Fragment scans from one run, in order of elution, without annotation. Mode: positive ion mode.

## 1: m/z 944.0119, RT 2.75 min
strong (>30%): 579.432 592.522 674.377 816.924 898.047 942.204 942.446 944.008
medium (5-30%): 253.161 269.981 326.166 333.983 351.018 410.237 495.017 576.000 619.039 622.076

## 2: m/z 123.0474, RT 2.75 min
strong (>30%): 123.045
medium (5-30%): 104.016 120.023

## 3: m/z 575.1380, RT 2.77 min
strong (>30%): 241.032 416.097 575.135
medium (5-30%): 114.036 151.985 160.045 176.073 177.031 195.026 217.065 220.045 242.032 295.078 297.094 317.101 335.110 417.101 418.101

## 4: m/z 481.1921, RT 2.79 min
strong (>30%): 130.055 147.073 322.136 323.135
medium (5-30%): 147.118 148.072 160.043 176.066 204.094 220.032 263.144 299.066 303.147 304.119 324.176 367.169 464.520 479.239

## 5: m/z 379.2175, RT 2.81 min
strong (>30%): 110.101 128.073 144.086 144.957 159.063 160.039 177.018 202.109 224.893 240.150 241.130 256.183 257.105 260.116 317.936 325.206 335.103 362.109

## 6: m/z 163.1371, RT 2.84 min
strong (>30%): 101.101 107.072
medium (5-30%): 119.029 143.992

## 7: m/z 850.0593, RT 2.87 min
strong (>30%): 807.992
medium (5-30%): 174.095 267.111 388.922 419.787 445.041 514.003 523.027 583.977 622.029 650.258 675.985 676.988 689.328 730.374 808.997 828.074 847.085

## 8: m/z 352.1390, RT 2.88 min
strong (>30%): 160.043
medium (5-30%): 148.080 161.037 161.057 174.066 176.066 193.101 217.065 218.072 220.048 309.133 335.107
weak (<5%): 120.061 140.072 222.042 327.100 335.066 336.122

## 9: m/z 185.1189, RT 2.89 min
strong (>30%): 179.982 185.115
medium (5-30%): 113.065 114.958 124.081 132.972 161.967 163.121 166.093 167.104
weak (<5%): 99.985

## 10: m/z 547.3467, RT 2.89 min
strong (>30%): 133.068 177.110 240.096 261.040 313.073 331.101 353.184 392.939 401.215 406.912 412.069 428.438 434.993 435.103 451.051 471.975 504.314 526.990

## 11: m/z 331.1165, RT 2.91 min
strong (>30%): 253.132
medium (5-30%): 158.057 160.045 232.148 239.074 254.132 257.089 277.142 290.019 297.116 303.020 329.147 329.195
weak (<5%): 223.086 255.142

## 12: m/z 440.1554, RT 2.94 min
strong (>30%): 160.045 217.066 281.113
medium (5-30%): 116.071 147.079 176.080 177.098 204.035 263.103 309.128 311.064 311.122 317.097 326.168 331.078 335.103 353.127 394.077

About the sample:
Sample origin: Homo sapiens
Acquired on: maXis
Study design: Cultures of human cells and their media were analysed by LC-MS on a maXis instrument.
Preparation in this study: Extraction followed a lab SOP for saliva extraction; LC-MS/MS on a maXis instrument.
Method: maXis
Material: cell culture
Study: Human cell cultures
Keywords: cell cultures, media
Accession: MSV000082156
